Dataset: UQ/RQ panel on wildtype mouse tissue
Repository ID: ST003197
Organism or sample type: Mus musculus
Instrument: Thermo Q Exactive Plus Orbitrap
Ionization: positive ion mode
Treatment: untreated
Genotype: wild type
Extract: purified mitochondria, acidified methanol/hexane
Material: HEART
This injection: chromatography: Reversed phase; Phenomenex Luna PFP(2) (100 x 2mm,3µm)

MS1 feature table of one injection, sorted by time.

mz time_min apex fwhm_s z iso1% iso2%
617.469 6.15 2.0e4 16 - - -
891.812 6.15 1.9e4 4 - - -
638.649 6.16 2.0e4 8 - - -
725.682 6.16 1.9e4 14 1 45 -
892.820 6.17 8.3e4 7 1 53 -
633.645 6.17 2.4e4 14 - - -
835.571 6.17 2.2e4 9 - - -
818.461 6.17 2.2e4 4 - - -
720.731 6.17 2.1e4 7 - - -
912.730 6.17 1.8e4 7 - - -
883.750 6.18 1.8e4 10 - - -
915.728 6.18 1.8e4 6 - - -
835.581 6.18 1.7e4 10 - - -
891.658 6.19 4.2e4 5 - - -
702.537 6.19 2.3e4 7 - - -
611.609 6.20 2.7e4 22 - - -
889.721 6.20 2.2e4 7 - - -
721.496 6.20 2.2e4 9 - - -
710.502 6.20 1.9e4 10 - - -
659.514 6.20 1.7e4 18 - - -
918.704 6.21 4.9e4 3 - - -
884.778 6.21 4.4e4 12 1 53 -
858.772 6.21 4.1e4 5 1 64 34
757.463 6.21 2.3e4 7 - - -
605.407 6.21 2.0e4 7 - - -
687.386 6.21 1.9e4 5 - - -
806.740 6.22 2.2e4 9 - - -
787.620 6.22 2.0e4 6 - - -
832.763 6.23 2.2e4 6 - - -
837.710 6.23 1.7e4 8 - - -
864.693 6.24 6.0e4 5 - - -
885.656 6.24 4.8e4 6 1 77 -
866.812 6.24 1.8e4 4 - - -
909.761 6.25 3.1e4 10 - - -
661.508 6.27 2.1e4 10 - - -
771.638 6.28 4.4e4 10 1 62 14
638.647 6.28 2.2e4 13 - - -
787.607 6.28 2.2e4 25 - - -
687.408 6.28 1.9e4 6 - - -
689.526 6.28 1.9e4 13 - - -
947.721 6.28 1.9e4 12 - - -
936.772 6.28 1.9e4 4 - - -
610.613 6.29 5.1e4 5 - - -
907.646 6.29 1.8e4 7 - - -
727.582 6.29 1.7e4 5 - - -
855.751 6.30 2.8e4 18 1 48 -
714.587 6.30 2.8e4 10 1 45 -
974.819 6.31 7.7e4 16 1 78 -
995.741 6.31 3.9e4 12 - - -
985.693 6.31 3.4e4 17 1 72 73
665.588 6.31 2.4e4 12 - - -
952.843 6.31 2.3e4 8 - - -
996.756 6.31 2.2e4 6 - - -
972.717 6.31 1.8e4 3 - - -
685.557 6.31 1.6e4 8 - - -
979.774 6.32 4.7e4 6 1 71 29
971.730 6.32 4.2e4 10 - - -
946.703 6.32 3.4e4 18 - - -
686.545 6.32 3.1e4 88 - - -
876.671 6.32 2.3e4 2 - - -
966.716 6.32 1.9e4 6 - - -
737.542 6.33 3.8e4 11 - - -
939.750 6.33 1.9e4 15 - - -
918.697 6.34 4.2e4 6 - - -
626.583 6.35 2.2e4 5 - - -
918.832 6.37 3.3e4 14 - - -
721.501 6.37 1.7e4 10 - - -
941.751 6.38 2.0e4 9 - - -
913.738 6.39 2.4e4 4 - - -
661.507 6.39 1.8e4 4 - - -
961.693 6.40 5.2e4 9 1 89 63
870.710 6.40 2.3e4 3 - - -
699.407 6.40 2.0e4 33 - - -
762.769 6.41 2.0e4 12 1 51 -
739.704 6.41 1.9e4 7 - - -
642.600 6.41 1.7e4 6 - - -
875.789 6.42 6.6e4 9 - - -
734.743 6.42 5.0e4 9 1 53 23
880.755 6.42 4.4e4 8 1 53 -
871.735 6.42 2.8e4 14 - - -
717.710 6.42 2.5e4 8 1 51 -
639.604 6.42 2.2e4 5 - - -
881.780 6.42 2.2e4 7 - - -
687.387 6.42 2.1e4 6 - - -
854.581 6.42 2.0e4 18 - - -
771.625 6.42 1.9e4 6 - - -
677.469 6.42 1.7e4 6 - - -
602.520 6.42 1.7e4 6 - - -
661.499 6.44 2.5e4 12 - - -
751.521 6.44 1.8e4 3 - - -
749.547 6.44 1.7e4 29 - - -
634.454 6.45 8.1e4 298 - - -
625.400 6.45 4.5e4 137 - - -
615.623 6.45 3.6e4 7 - - -
626.578 6.45 3.2e4 25 - - -
788.618 6.45 3.1e4 22 - - -
702.534 6.45 2.7e4 23 - - -
913.726 6.45 2.7e4 4 - - -
767.532 6.45 2.5e4 58 - - -
776.577 6.45 2.5e4 39 - - -
744.583 6.45 2.3e4 14 - - -
649.431 6.45 2.2e4 25 1 58 28
835.572 6.45 2.0e4 12 - - -
876.808 6.45 2.0e4 8 - - -
733.555 6.45 1.7e4 7 - - -
723.511 6.46 3.7e4 142 1 28 -
713.445 6.46 3.1e4 93 - - -
605.411 6.46 2.0e4 29 - - -
790.588 6.46 2.0e4 23 - - -
935.685 6.47 6.2e4 13 1 66 50
658.511 6.47 3.4e4 155 1 55 -
910.662 6.48 2.6e4 2 - - -
876.822 6.48 1.9e4 15 - - -
884.680 6.48 1.7e4 5 - - -
688.523 6.49 4.4e4 258 1 50 -
816.645 6.49 1.7e4 28 - - -
751.536 6.49 1.7e4 6 - - -
794.734 6.50 5.4e4 6 1 60 -
793.590 6.50 1.9e4 9 - - -
748.549 6.51 3.0e4 53 - - -
702.413 6.51 2.2e4 49 - - -
885.690 6.51 1.9e4 8 1 68 -
649.440 6.51 1.8e4 13 - - -
909.669 6.52 4.0e4 14 1 62 -
799.681 6.52 3.8e4 7 1 52 -
843.675 6.52 3.8e4 9 - - -
815.655 6.52 3.6e4 9 1 68 -
642.509 6.52 2.6e4 15 - - -
710.505 6.52 2.1e4 9 - - -
818.470 6.52 2.1e4 15 - - -
645.505 6.52 1.9e4 10 - - -
883.658 6.52 1.9e4 4 - - -
818.619 6.52 1.8e4 9 - - -
637.596 6.53 2.4e4 24 - - -
840.569 6.53 1.7e4 57 - - -
789.617 6.54 1.7e4 9 - - -
918.843 6.55 1.9e4 3 - - -
955.773 6.56 9.1e4 10 1 66 -
667.612 6.56 3.1e4 12 - - -
628.605 6.57 4.1e4 53 - - -
981.791 6.57 2.9e4 9 - - -
687.398 6.57 2.0e4 5 - - -
941.759 6.57 1.9e4 15 - - -
627.581 6.57 1.7e4 12 - - -
981.781 6.58 3.3e4 7 - - -
953.847 6.58 2.8e4 12 - - -
978.854 6.58 2.6e4 7 1 48 -
751.526 6.58 1.8e4 15 - - -
790.596 6.58 1.8e4 6 - - -
689.522 6.58 1.8e4 6 - - -
624.599 6.59 3.3e4 28 - - -
609.601 6.59 2.4e4 17 - - -
971.746 6.60 8.0e4 10 1 68 30
654.608 6.60 5.5e4 27 1 47 -
636.590 6.60 5.3e4 12 - - -
608.602 6.60 3.2e4 10 - - -
917.715 6.60 2.3e4 6 - - -
987.710 6.60 2.3e4 9 1 76 -
692.612 6.60 2.2e4 14 - - -
835.572 6.60 1.8e4 6 - - -
952.836 6.61 5.4e4 10 - - -
608.619 6.61 3.5e4 8 - - -
667.623 6.61 3.5e4 4 - - -
869.700 6.61 3.1e4 9 - - -
642.605 6.61 2.7e4 16 - - -
957.778 6.61 2.7e4 10 - - -
792.583 6.61 2.4e4 39 - - -
744.581 6.61 1.9e4 70 - - -
602.592 6.61 1.9e4 18 - - -
629.607 6.61 1.7e4 36 - - -
700.547 6.63 1.8e4 7 - - -
687.550 6.63 1.8e4 9 - - -
636.598 6.64 5.0e4 16 - - -
726.465 6.64 1.7e4 8 - - -
664.623 6.65 5.4e4 40 1 49 -
695.638 6.65 2.3e4 23 - - -
601.465 6.65 2.0e4 18 - - -
886.795 6.68 8.7e4 8 1 68 39
694.633 6.68 5.0e4 26 - - -
682.636 6.68 4.7e4 39 - - -
912.817 6.68 2.9e4 10 1 80 64
832.637 6.68 2.0e4 40 - - -
865.726 6.69 7.4e4 6 1 62 -
891.741 6.69 5.2e4 7 - - -
951.677 6.69 1.9e4 6 - - -
933.701 6.69 1.8e4 6 - - -
883.678 6.70 2.1e4 10 - - -
881.696 6.71 6.9e4 5 1 69 -
907.712 6.71 5.2e4 7 1 55 -
855.687 6.71 4.0e4 6 1 63 -
867.699 6.71 3.6e4 6 - - -
909.696 6.71 2.5e4 6 - - -
917.706 6.71 2.1e4 2 - - -
884.700 6.71 2.0e4 7 1 70 -
975.766 6.71 2.0e4 9 - - -
834.759 6.72 6.1e4 7 1 62 30
839.716 6.72 4.4e4 7 1 53 -
922.713 6.72 2.0e4 4 - - -
673.535 6.74 2.3e4 4 - - -
974.751 6.74 2.2e4 12 - - -
698.658 6.75 3.7e4 21 - - -
642.500 6.75 2.8e4 7 - - -
673.523 6.75 2.0e4 6 - - -
808.752 6.75 2.0e4 7 1 72 -
854.572 6.75 1.7e4 10 - - -
879.621 6.76 5.9e4 12 1 71 -
645.503 6.76 2.0e4 14 - - -
727.464 6.76 1.7e4 52 - - -
614.481 6.77 2.9e4 6 - - -
788.607 6.77 2.0e4 4 1 62 -
836.587 6.77 2.0e4 15 1 60 -
797.537 6.77 1.8e4 9 - - -
909.680 6.77 1.8e4 10 - - -
609.597 6.77 1.7e4 13 - - -
611.583 6.78 5.3e4 18 - - -
686.410 6.78 5.2e4 18 - - -
997.766 6.78 3.0e4 8 1 66 -
793.597 6.78 2.3e4 17 - - -
835.581 6.78 2.2e4 23 - - -
917.696 6.78 2.1e4 3 - - -
687.401 6.78 2.0e4 10 - - -
649.430 6.78 2.0e4 10 - - -
767.525 6.78 1.8e4 6 - - -
976.836 6.79 6.7e4 8 1 73 -
981.791 6.79 4.3e4 6 1 70 -
604.613 6.79 3.4e4 23 - - -
683.639 6.79 2.5e4 25 - - -
702.526 6.79 2.4e4 6 - - -
818.472 6.79 2.1e4 19 - - -
786.605 6.79 2.1e4 9 - - -
733.552 6.79 1.9e4 31 - - -
677.466 6.79 1.7e4 4 - - -
794.618 6.79 1.7e4 7 - - -
951.826 6.80 7.6e4 3 1 49 22
710.508 6.80 2.3e4 30 - - -
751.536 6.80 1.8e4 3 - - -
957.773 6.81 2.5e4 8 1 45 -
689.527 6.81 2.0e4 20 - - -
622.621 6.81 1.7e4 15 - - -
721.502 6.83 1.8e4 16 - - -
894.710 6.84 2.3e4 4 - - -
673.526 6.84 1.7e4 4 - - -
948.732 6.86 3.3e4 17 - - -
963.713 6.88 6.0e4 10 1 80 57
928.845 6.88 4.5e4 10 - - -
990.733 6.88 1.8e4 15 1 70 -
612.504 6.89 1.7e4 20 - - -
797.528 6.89 1.7e4 6 - - -
947.740 6.91 5.4e4 19 - - -
927.830 6.91 4.2e4 16 - - -
730.424 6.91 3.8e4 48 - - -
615.622 6.91 3.6e4 8 - - -
899.746 6.91 2.9e4 6 - - -
746.563 6.91 1.9e4 16 - - -
601.528 6.92 7.1e4 5 - - -
602.520 6.92 2.8e4 6 - - -
933.791 6.92 1.8e4 5 - - -
722.505 6.94 7.0e4 258 - - -
686.398 6.94 4.9e4 14 - - -
669.430 6.94 3.2e4 41 - - -
649.440 6.94 2.3e4 10 - - -
790.586 6.94 1.9e4 23 - - -
757.465 6.94 1.8e4 62 - - -
793.572 6.96 1.7e4 4 - - -
937.700 6.97 6.0e4 15 1 81 58
882.760 6.97 4.7e4 7 - - -
601.516 6.98 3.1e4 3 - - -
645.502 6.98 2.1e4 14 - - -
854.586 6.98 1.8e4 12 - - -
648.467 6.98 1.8e4 14 - - -
635.464 6.99 3.5e4 197 - - -
792.568 6.99 2.0e4 3 - - -
924.764 6.99 2.0e4 11 - - -
886.698 6.99 1.9e4 6 - - -
911.685 7.00 5.1e4 13 - - -
702.535 7.00 2.7e4 90 - - -
713.446 7.00 2.7e4 58 - - -
788.614 7.00 2.6e4 34 1 52 -
750.524 7.00 2.3e4 71 1 71 -
659.513 7.00 2.0e4 36 - - -
973.757 7.00 2.0e4 8 - - -
656.524 7.00 1.8e4 70 - - -
853.176 7.00 1.8e4 9 - - -
854.172 7.00 1.7e4 7 - - -
878.829 7.00 1.7e4 10 - - -
614.483 7.01 3.7e4 113 - - -
732.556 7.01 3.2e4 186 - - -
673.534 7.01 2.1e4 14 - - -
690.521 7.01 1.8e4 25 - - -
845.691 7.02 2.4e4 8 - - -
776.580 7.03 2.0e4 38 - - -
913.681 7.04 2.7e4 7 - - -
964.707 7.04 2.3e4 10 - - -
689.527 7.04 2.1e4 23 - - -
706.507 7.04 1.7e4 5 - - -
844.688 7.05 5.6e4 9 - - -
912.689 7.05 3.9e4 11 - - -
885.680 7.05 2.3e4 10 - - -
919.703 7.06 2.6e4 5 1 69 -
749.547 7.06 1.8e4 30 - - -
983.811 7.07 3.0e4 9 1 61 -
639.611 7.08 8.8e4 41 - - -
705.509 7.08 1.7e4 12 - - -
957.789 7.09 3.8e4 14 1 65 34
605.614 7.09 1.9e4 34 - - -
714.644 7.10 4.6e4 7 1 50 -
652.631 7.10 3.2e4 20 1 42 -
973.762 7.10 3.1e4 10 1 60 -
978.859 7.10 2.9e4 9 1 74 41
919.715 7.10 2.5e4 2 - - -
898.757 7.10 2.0e4 13 - - -
928.827 7.10 1.8e4 8 - - -
610.609 7.11 5.9e4 22 1 43 -
640.605 7.11 3.8e4 8 - - -
879.627 7.12 6.8e4 3 - - -
952.842 7.13 4.4e4 9 1 77 -
618.631 7.14 2.6e4 46 - - -
673.538 7.14 1.7e4 12 - - -
776.788 7.16 3.5e4 10 1 60 18
844.679 7.17 1.8e4 4 - - -
604.607 7.18 4.2e4 18 - - -
631.639 7.18 3.8e4 31 - - -
914.829 7.18 3.4e4 9 1 64 -
781.748 7.18 2.8e4 9 1 53 -
935.727 7.18 2.4e4 13 1 86 -
666.475 7.18 2.0e4 14 - - -
836.585 7.18 2.0e4 14 - - -
832.642 7.18 1.9e4 17 - - -
661.514 7.18 1.9e4 7 - - -
879.615 7.19 8.4e4 8 1 62 28
919.743 7.19 2.9e4 6 - - -
792.581 7.19 2.4e4 23 - - -
601.464 7.19 1.8e4 14 - - -
721.496 7.19 1.8e4 33 - - -
916.843 7.20 2.2e4 7 - - -
700.556 7.22 1.8e4 60 - - -
893.749 7.23 6.9e4 7 1 67 -
881.635 7.23 2.3e4 4 - - -
888.806 7.25 8.2e4 9 1 70 34
951.692 7.25 2.1e4 10 - - -
867.744 7.26 6.4e4 9 1 68 -
686.413 7.26 4.7e4 18 - - -
886.698 7.26 1.7e4 8 - - -
862.788 7.27 7.2e4 9 1 57 32
909.722 7.27 5.8e4 9 1 67 -
883.709 7.27 5.4e4 10 1 60 47
920.711 7.27 2.4e4 9 - - -
835.571 7.27 2.3e4 26 - - -
814.645 7.27 1.9e4 25 - - -
936.723 7.27 1.7e4 4 - - -
915.819 7.28 1.9e4 3 - - -
682.482 7.28 1.9e4 7 - - -
925.689 7.29 2.0e4 6 - - -
619.426 7.29 1.7e4 6 - - -
836.772 7.31 3.3e4 8 1 68 -
710.510 7.31 2.3e4 21 - - -
910.714 7.31 2.0e4 3 - - -
841.727 7.32 2.9e4 8 - - -
857.693 7.32 2.3e4 9 - - -
858.678 7.32 2.2e4 16 - - -
746.567 7.32 1.8e4 6 - - -
811.567 7.32 1.7e4 11 - - -
682.489 7.35 1.8e4 18 - - -
643.366 7.36 2.3e4 24 - - -
917.702 7.36 1.9e4 39 - - -
786.602 7.37 2.2e4 43 - - -
893.702 7.38 4.2e4 8 1 55 -
631.539 7.38 3.2e4 7 - - -
919.714 7.38 2.9e4 12 1 67 -
885.693 7.38 2.3e4 4 1 64 -
774.588 7.38 2.0e4 15 - - -
818.459 7.38 1.7e4 18 - - -
793.593 7.39 2.0e4 38 - - -
601.469 7.40 2.0e4 12 - - -
677.471 7.42 2.3e4 22 - - -
733.557 7.42 2.0e4 15 - - -
832.648 7.42 1.8e4 3 - - -
811.555 7.42 1.7e4 14 - - -
673.540 7.44 1.7e4 2 - - -
748.550 7.45 2.6e4 57 - - -
746.557 7.45 2.1e4 9 - - -
959.798 7.45 2.0e4 7 1 67 -
721.502 7.45 1.7e4 12 - - -
686.533 7.46 2.7e4 2 - - -
835.573 7.46 1.9e4 8 - - -
649.441 7.46 1.8e4 32 - - -
601.475 7.46 1.8e4 5 - - -
930.856 7.47 5.0e4 9 1 51 -
965.727 7.47 5.0e4 14 1 84 58
713.445 7.47 2.1e4 35 - - -
791.556 7.47 1.8e4 30 - - -
717.555 7.47 1.8e4 84 - - -
949.765 7.48 8.1e4 9 1 65 -
928.842 7.48 7.9e4 9 1 64 -
686.399 7.48 4.2e4 17 - - -
679.484 7.48 3.7e4 265 - - -
633.643 7.48 3.0e4 81 - - -
951.783 7.48 2.7e4 5 - - -
935.810 7.48 2.4e4 6 - - -
975.764 7.48 2.4e4 17 1 72 -
